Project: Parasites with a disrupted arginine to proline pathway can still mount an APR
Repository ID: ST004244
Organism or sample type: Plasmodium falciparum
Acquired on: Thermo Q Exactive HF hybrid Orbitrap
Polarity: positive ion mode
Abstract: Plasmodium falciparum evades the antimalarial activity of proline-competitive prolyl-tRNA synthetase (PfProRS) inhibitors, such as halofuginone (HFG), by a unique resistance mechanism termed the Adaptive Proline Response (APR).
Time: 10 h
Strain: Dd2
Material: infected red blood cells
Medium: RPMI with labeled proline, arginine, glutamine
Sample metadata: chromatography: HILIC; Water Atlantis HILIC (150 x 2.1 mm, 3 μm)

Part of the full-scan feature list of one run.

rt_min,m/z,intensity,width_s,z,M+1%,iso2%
7.75,354.833,6.7e5,2,-,-,-
7.75,286.846,5.2e5,1,-,-,-
7.75,400.839,4.9e5,1,-,-,-
7.75,468.826,3.9e5,1,-,-,-
7.76,326.886,1.8e6,2,1,5,14
7.76,264.865,1.7e6,2,-,-,-
7.76,478.834,1.6e6,1,1,5,23
7.76,198.876,1.0e6,1,-,-,-
7.76,546.822,6.1e5,1,-,-,-
7.76,416.813,5.9e5,1,-,-,-
7.76,370.807,4.4e5,1,-,-,-
7.76,484.800,3.9e5,1,-,-,-
7.76,630.782,3.9e5,1,-,-,-
7.76,410.847,2.7e6,2,1,6,20
7.76,494.808,2.3e6,2,1,6,28
7.76,348.825,1.4e6,2,-,-,-
7.76,562.795,8.8e5,2,-,-,-
7.76,646.757,5.5e5,2,1,9,35
7.76,176.894,5.4e5,1,-,-,-
7.76,500.774,4.9e5,1,-,-,-
7.76,218.859,4.4e5,2,-,-,-
7.76,302.820,3.9e5,2,-,-,-
7.76,282.836,3.7e5,4,-,-,-
7.77,342.860,3.4e6,4,1,5,21
7.77,280.838,1.6e6,3,-,-,-
7.77,578.769,1.1e6,2,1,8,33
7.77,432.787,7.1e5,2,-,-,-
7.77,516.748,4.1e5,2,-,-,-
7.77,364.799,1.5e6,3,-,-,-
7.77,662.731,6.8e5,3,1,10,39
7.77,366.797,4.6e5,3,-,-,-
7.78,510.782,3.5e6,8,1,8,34
7.78,594.744,1.9e6,3,1,8,33
7.78,234.833,6.5e5,3,-,-,-
7.78,176.894,6.4e5,7,-,-,-
7.78,278.869,5.4e5,6,-,-,-
7.78,746.692,5.1e5,3,-,-,-
7.78,764.663,4.1e5,5,-,-,-
7.78,678.704,1.1e6,4,1,11,-
7.78,532.722,4.5e5,4,-,-,-
7.78,214.850,2.1e6,4,-,-,-
7.78,380.773,1.3e6,3,-,-,-
7.78,762.665,7.6e5,3,-,-,-
7.78,448.761,7.3e5,4,-,-,-
7.78,292.850,5.9e5,4,-,-,-
7.78,464.735,5.3e5,3,-,-,-
7.78,530.752,4.2e5,4,-,-,-
7.79,296.812,1.4e6,3,-,-,-
7.79,250.807,5.1e5,3,-,-,-
7.79,298.810,4.6e5,3,-,-,-
7.79,112.896,4.0e5,11,-,-,-
7.79,710.652,9.3e5,3,-,-,-
7.79,712.650,6.5e5,3,-,-,-
7.79,382.771,4.3e5,5,-,-,-
7.80,610.717,2.6e6,3,1,10,48
7.80,148.060,2.5e6,1,-,-,-
7.80,294.843,1.9e6,5,1,6,7
7.80,626.691,1.6e6,3,1,9,53
7.80,694.678,1.5e6,3,1,14,55
7.80,546.726,7.5e5,3,-,-,-
7.80,462.765,6.6e5,3,-,-,-
7.80,680.702,6.2e5,4,-,-,-
7.80,780.637,5.5e5,3,-,-,-
7.80,794.613,4.6e5,2,-,-,-
7.80,446.791,4.0e5,3,-,-,-
7.80,72.711,3.9e5,4,-,-,-
7.80,275.876,1.2e6,7,1,31,-
7.80,210.882,7.1e5,5,-,-,-
7.80,72.710,4.8e5,4,-,-,-
7.81,195.977,1.6e6,2,-,-,-
7.81,100.075,1.1e6,2,-,-,-
7.81,778.639,9.6e5,3,-,-,-
7.81,126.921,8.7e5,4,-,-,-
7.81,84.044,7.6e5,1,-,-,-
7.82,195.977,1.8e6,3,-,-,-
7.82,252.045,2.6e6,6,1,12,5
7.83,599.770,4.7e5,3,-,-,-
7.83,174.896,2.6e6,2,-,-,-
7.83,413.876,2.2e6,3,-,-,-
7.83,497.837,1.7e6,4,-,-,-
7.83,429.850,1.6e6,3,-,-,-
7.83,513.811,1.2e6,3,-,-,-
7.83,446.936,6.1e5,2,-,-,-
7.83,228.988,6.0e5,3,-,-,-
7.83,431.848,5.6e5,3,-,-,-
7.83,515.809,5.4e5,3,-,-,-
7.83,665.759,5.2e5,3,-,-,-
7.83,408.980,4.6e5,2,-,-,-
7.83,124.929,3.7e5,1,-,-,-
7.84,84.044,1.6e6,3,1,5,-
7.84,149.063,1.1e6,4,1,15,-
7.84,597.772,8.3e5,4,-,-,-
7.84,192.024,7.6e5,4,-,-,-
7.84,565.824,7.5e5,4,1,14,37
7.84,120.066,7.3e5,4,-,-,-
7.84,415.874,6.0e5,3,-,-,-
7.84,430.962,4.6e5,2,-,-,-
7.84,266.944,4.5e5,4,-,-,-
7.84,180.003,4.3e5,5,-,-,-
7.84,468.918,4.0e5,2,-,-,-
7.84,581.798,1.2e6,3,1,13,39
7.84,397.902,1.1e6,3,1,7,23
7.84,102.055,1.1e6,4,1,5,-
7.84,646.287,8.1e5,4,1,32,-
7.84,499.835,6.1e5,4,-,-,-
7.85,313.941,2.0e6,4,1,7,-
7.85,153.077,8.2e5,3,-,-,-
7.85,564.323,6.2e5,4,1,32,-
7.85,209.996,4.1e5,4,-,-,-
7.85,229.980,1.3e6,4,1,9,11
7.85,481.863,9.4e5,4,-,-,-
7.85,546.352,7.6e5,5,-,-,-
7.85,649.785,4.3e5,4,-,-,-
7.85,549.851,3.7e5,3,-,-,-
7.85,465.889,3.7e5,3,-,-,-
7.85,560.310,1.9e6,4,1,31,-
7.86,74.096,1.5e6,3,-,-,-
7.87,522.354,1.4e6,4,-,-,-
7.87,122.927,4.6e5,3,-,-,-
7.87,198.185,2.5e6,1,-,-,-
7.87,196.169,1.7e6,4,-,-,-
7.88,165.987,1.5e6,2,-,-,-
7.88,349.884,3.9e5,5,-,-,-
7.88,548.310,3.5e6,5,1,25,6
7.88,181.961,3.4e6,2,1,4,15
7.88,100.075,2.0e6,1,-,-,-
7.88,192.910,1.1e6,5,-,-,-
7.88,333.909,6.5e5,4,1,7,-
7.89,106.050,1.7e6,2,1,3,-
7.89,510.354,3.3e6,4,1,24,4
7.89,242.925,2.1e6,4,-,-,-
7.89,532.336,4.4e5,4,1,26,-
7.90,196.169,1.8e6,2,-,-,-
7.90,165.987,1.5e6,3,-,-,-
7.90,317.935,4.5e5,4,-,-,-
7.90,100.075,2.2e6,2,-,-,-
7.90,124.087,5.9e5,5,-,-,-
7.90,174.938,5.7e5,7,-,-,-
7.91,141.000,5.5e5,6,-,-,-
7.91,208.884,1.9e6,1,-,-,-
7.91,174.896,1.7e6,4,-,-,-
7.91,207.998,1.2e6,1,-,-,-
7.91,150.112,5.0e5,4,-,-,-
7.92,74.096,1.8e6,3,-,-,-
7.92,106.950,1.2e6,4,-,-,-
7.92,478.834,5.7e5,10,-,-,-
7.92,198.185,2.9e6,3,-,-,-
7.92,196.169,2.1e6,2,-,-,-
7.92,216.085,9.6e5,3,-,-,-
7.92,124.087,6.3e5,2,-,-,-
7.93,196.878,2.1e6,3,-,-,-
7.93,510.391,3.9e5,3,1,32,-
7.94,326.886,7.2e5,12,-,-,-
7.94,618.255,6.0e5,4,1,33,17
7.94,602.282,5.2e5,4,1,31,-
7.94,394.873,5.2e5,11,-,-,-
7.95,518.321,1.5e6,4,1,27,4
7.95,74.096,2.0e6,2,1,7,-
7.95,141.000,5.4e5,4,-,-,-
7.96,100.075,2.3e6,2,-,-,-
7.96,206.102,9.7e5,6,1,10,-
7.96,242.925,2.5e6,10,-,-,-
7.96,180.904,9.3e5,6,-,-,-
7.96,246.169,5.5e5,4,1,19,-
7.96,90.976,9.5e5,15,-,-,-
7.96,226.951,4.3e5,12,-,-,-
7.97,130.159,4.4e5,7,-,-,-
7.98,180.904,8.8e5,7,-,-,-
7.98,118.065,4.8e5,11,-,-,-
7.98,199.189,3.9e5,1,-,-,-
7.99,196.169,2.3e6,2,-,-,-
7.99,174.938,4.7e5,7,-,-,-
7.99,207.998,6.1e5,3,-,-,-
7.99,149.993,3.8e5,1,-,-,-
8.00,74.096,2.2e6,4,-,-,-
8.00,142.948,4.6e5,12,-,-,-
8.00,144.982,4.4e5,9,-,-,-
8.01,196.169,2.5e6,1,-,-,-
8.01,106.950,8.1e5,2,-,-,-
8.01,410.409,4.1e5,4,1,24,-
8.01,198.185,3.4e6,5,-,-,-
8.01,100.075,2.5e6,2,-,-,-
8.01,158.027,1.5e6,1,-,-,-
8.01,165.966,1.2e6,4,1,3,15
8.01,149.993,6.3e5,3,-,-,-
8.02,90.055,1.3e6,4,1,3,-
8.03,206.886,1.9e6,2,-,-,-
8.03,212.851,9.5e5,2,-,-,-
8.03,208.884,3.9e5,3,-,-,-
8.03,120.102,3.8e5,2,-,-,-
8.03,198.185,3.3e6,3,-,-,-
8.03,100.075,2.6e6,2,-,-,-
8.03,174.896,9.8e5,6,-,-,-
8.03,239.105,8.4e5,1,-,-,-
8.03,84.911,7.4e5,2,-,-,-
8.03,118.065,5.2e5,2,-,-,-
8.03,207.998,4.8e5,1,-,-,-
8.04,196.169,2.4e6,2,-,-,-
8.04,163.133,6.2e5,2,-,-,-
8.05,74.096,2.3e6,3,-,-,-
8.05,84.911,9.4e5,2,-,-,-
8.06,384.393,5.5e5,4,1,27,-
8.06,86.908,4.0e5,3,-,-,-
8.06,90.091,3.8e5,4,-,-,-
8.06,120.102,1.1e6,2,1,7,-
8.07,187.225,9.9e5,2,1,9,-
8.07,308.090,7.7e5,4,1,15,-
8.07,195.080,4.2e5,3,-,-,-
8.07,196.169,2.4e6,3,-,-,-
8.07,520.315,6.9e5,3,1,27,-
8.07,482.359,6.7e5,4,1,28,-
8.08,398.978,1.8e6,3,1,12,22
8.08,450.991,7.9e5,3,-,-,-
8.08,466.965,6.0e5,2,-,-,-
8.08,192.003,5.9e5,3,-,-,-
8.08,383.004,2.5e6,3,1,12,20
8.08,367.030,2.0e6,5,1,11,-
8.08,207.977,5.7e5,3,-,-,-
8.08,435.017,4.7e5,2,-,-,-
8.08,261.078,4.1e5,2,-,-,-
8.09,239.083,4.6e5,2,-,-,-
8.09,300.046,2.5e6,6,-,-,-
8.09,239.095,1.3e6,2,-,-,-
8.09,351.056,6.9e5,5,1,16,-
8.10,239.098,2.8e6,2,-,-,-
8.10,277.049,5.7e5,4,-,-,-
8.10,86.060,5.4e5,4,-,-,-
8.10,239.117,8.9e5,4,-,-,-
8.10,239.175,6.0e5,4,-,-,-
8.10,277.076,3.7e5,2,-,-,-
8.11,240.105,2.9e6,4,-,-,-
8.11,100.076,2.1e6,2,-,-,-
8.11,370.163,1.0e6,3,1,15,-
8.11,538.145,7.7e5,3,-,-,-
8.11,278.058,6.8e5,5,-,-,-
8.11,302.113,4.8e5,3,-,-,-
8.11,543.150,4.4e5,3,-,-,-
8.11,262.087,4.3e5,4,-,-,-
8.11,242.104,2.3e6,4,-,-,-
8.11,301.041,1.8e6,6,-,-,-
8.11,737.283,1.1e6,3,1,39,-
8.11,280.063,1.0e6,4,-,-,-
8.11,555.112,8.1e5,4,-,-,-
8.11,501.181,7.8e5,3,-,-,-
8.11,753.256,6.5e5,3,1,37,-
8.11,99.091,5.3e5,4,-,-,-
8.11,262.084,4.8e5,3,-,-,-
8.11,715.301,4.3e5,2,-,-,-
8.11,518.160,4.1e5,3,-,-,-
8.12,87.055,6.2e5,2,-,-,-
8.12,240.103,2.9e6,4,-,-,-
8.12,479.199,1.6e6,3,-,-,-
8.12,278.061,1.0e6,4,-,-,-
8.12,284.163,8.3e5,6,-,-,-
8.12,759.264,4.6e5,3,1,45,-
8.13,478.207,3.5e6,3,1,13,-
8.13,553.116,3.3e6,4,1,17,-
8.13,575.097,3.2e6,4,1,23,20
8.13,591.071,3.1e6,4,1,21,28
8.13,521.168,1.9e6,4,-,-,-
8.13,559.123,1.7e6,3,1,20,13
8.13,134.045,1.6e6,4,-,-,-
8.13,155.042,1.1e6,4,-,-,-
8.13,371.158,9.2e5,3,-,-,-
8.13,163.133,8.5e5,6,-,-,-
8.13,775.239,7.0e5,3,1,38,-
8.13,116.034,6.2e5,5,-,-,-
8.13,281.055,5.8e5,5,-,-,-
8.13,539.138,5.6e5,3,-,-,-
8.13,485.026,5.3e5,2,-,-,-
8.13,88.039,4.9e5,8,-,-,-
8.13,469.052,4.1e5,4,-,-,-
8.13,152.037,4.0e5,3,-,-,-
8.13,643.084,4.0e5,4,-,-,-
8.13,192.998,1.5e6,3,1,7,-
8.13,208.972,1.2e6,4,-,-,-
8.13,131.118,7.6e5,5,-,-,-
8.14,118.065,6.9e5,14,-,-,-
8.14,177.024,6.4e5,6,-,-,-
8.14,158.027,2.3e6,2,-,-,-
8.14,216.085,1.3e6,41,-,-,-
8.14,141.000,7.1e5,6,-,-,-
8.14,171.016,4.3e5,3,-,-,-
8.15,76.039,8.6e5,4,-,-,-
8.15,198.185,3.5e6,1,-,-,-
8.15,196.169,2.7e6,4,-,-,-
8.15,100.075,2.6e6,3,-,-,-
8.15,87.055,6.7e5,2,-,-,-
8.15,151.951,4.4e5,4,-,-,-
8.16,134.045,1.9e6,1,-,-,-
8.16,135.977,4.0e5,3,-,-,-
8.17,124.087,9.5e5,10,-,-,-
8.17,100.075,2.9e6,6,-,-,-
8.18,148.060,1.6e6,2,-,-,-
8.18,210.089,5.0e5,19,-,-,-
8.18,130.086,4.9e5,4,-,-,-
8.18,158.027,1.9e6,2,-,-,-
8.18,274.873,5.0e5,5,-,-,-
8.19,122.925,2.7e6,5,-,-,-
8.19,134.045,1.8e6,3,-,-,-
8.19,242.925,6.8e5,5,-,-,-
8.20,135.066,3.0e6,1,-,-,-
8.20,196.169,2.6e6,2,-,-,-
8.20,232.154,1.5e6,4,1,14,-
8.20,148.060,1.2e6,5,-,-,-
8.20,187.225,1.1e6,1,1,9,-
8.20,130.159,5.7e5,6,-,-,-
8.20,196.057,3.9e5,1,-,-,-
8.21,124.087,3.4e6,3,-,-,-
8.21,228.004,1.5e6,1,-,-,-
8.21,169.058,7.2e5,1,-,-,-
8.21,88.058,6.5e5,1,-,-,-
8.22,130.050,3.2e6,1,-,-,-
8.22,222.988,1.2e6,1,-,-,-
8.22,151.090,5.9e5,1,-,-,-
8.22,212.031,3.3e6,1,-,-,-
8.22,174.075,3.3e6,1,-,-,-
8.22,158.027,1.6e6,2,-,-,-
8.22,134.045,1.4e6,3,-,-,-
8.22,163.133,8.4e5,6,-,-,-
8.22,108.057,7.6e5,3,-,-,-
8.22,279.059,6.6e5,2,-,-,-
8.22,90.976,5.4e5,12,-,-,-
8.23,222.988,2.1e6,4,1,6,-
8.23,151.090,1.2e6,1,-,-,-
8.23,185.032,1.0e6,2,1,10,9
8.24,196.169,2.9e6,2,-,-,-
8.24,191.040,9.5e5,2,1,6,-
8.24,144.982,6.5e5,9,-,-,-
8.24,105.084,4.3e5,2,-,-,-
8.24,102.128,4.1e5,13,1,9,-
8.24,190.049,3.0e6,4,-,-,-
8.24,196.057,2.3e6,3,-,-,-
8.24,74.096,2.2e6,4,-,-,-
8.24,207.014,2.0e6,3,-,-,-
8.24,88.058,1.9e6,2,-,-,-
8.24,84.044,7.7e5,5,-,-,-
8.24,148.079,6.7e5,4,1,12,13
8.25,169.058,2.1e6,2,-,-,-
8.25,156.064,5.5e5,4,-,-,-
8.25,157.048,4.5e5,4,-,-,-
8.26,385.098,3.9e5,3,-,-,-
8.26,191.040,9.4e5,2,-,-,-
8.26,230.003,7.5e5,5,-,-,-
8.26,134.063,6.5e5,4,1,17,-
8.26,401.072,5.3e5,3,-,-,-
8.26,203.139,4.3e5,1,-,-,-
8.27,396.055,4.5e5,3,-,-,-
8.27,100.075,2.6e6,1,-,-,-
8.27,196.057,2.1e6,2,-,-,-
8.28,192.979,1.0e6,2,-,-,-
8.28,205.118,3.8e5,5,1,17,-
8.29,247.159,3.8e5,6,-,-,-
8.29,158.027,1.6e6,1,-,-,-
8.29,148.060,7.7e5,6,-,-,-
8.29,247.173,4.0e5,7,-,-,-
8.30,177.005,1.8e6,4,-,-,-
8.30,355.165,6.4e5,3,1,14,-
8.30,176.008,4.5e5,4,-,-,-
8.30,71.062,2.3e6,4,1,5,-
8.30,161.031,1.5e6,2,1,6,-
8.30,204.142,1.4e6,2,-,-,-
8.30,158.027,1.7e6,2,-,-,-
8.30,122.925,9.2e5,2,-,-,-
8.30,141.000,6.9e5,6,1,8,-
8.32,130.050,1.2e6,3,-,-,-
8.32,241.094,7.5e5,4,1,15,9
8.32,225.120,4.3e5,4,1,12,-
8.32,117.065,3.8e5,2,-,-,-
8.33,196.169,2.9e6,5,-,-,-
8.33,100.075,3.1e6,4,-,-,-
8.34,147.076,1.1e6,3,-,-,-
8.34,196.169,2.7e6,1,-,-,-
8.34,118.071,1.3e6,1,-,-,-
8.34,134.045,7.2e5,2,-,-,-
8.35,186.112,2.2e6,2,1,11,-
8.35,248.164,1.3e6,12,-,-,-
8.35,163.133,8.6e5,2,-,-,-
8.35,125.090,6.1e5,10,-,-,-
8.35,74.096,2.3e6,4,-,-,-
8.36,206.140,3.8e5,12,-,-,-
8.37,100.075,2.8e6,2,-,-,-
8.37,118.071,6.3e5,2,-,-,-
8.37,158.027,1.7e6,1,-,-,-
8.37,134.045,6.9e5,2,-,-,-
8.37,141.000,6.5e5,3,1,9,-
8.38,148.060,6.0e5,1,-,-,-
8.39,104.107,2.9e6,1,-,-,-
8.39,102.127,4.2e5,2,-,-,-
8.39,184.985,4.2e5,2,-,-,-
8.39,100.075,2.8e6,3,-,-,-
8.40,196.169,2.9e6,4,-,-,-
8.40,158.027,1.9e6,2,-,-,-
8.40,125.091,4.0e5,2,-,-,-
8.41,228.063,8.5e5,4,1,10,10
8.41,74.096,2.3e6,1,-,-,-
8.41,190.107,2.1e6,3,1,10,-
8.41,163.133,9.8e5,12,-,-,-
8.41,130.050,4.2e5,6,-,-,-
8.42,158.027,1.7e6,2,-,-,-
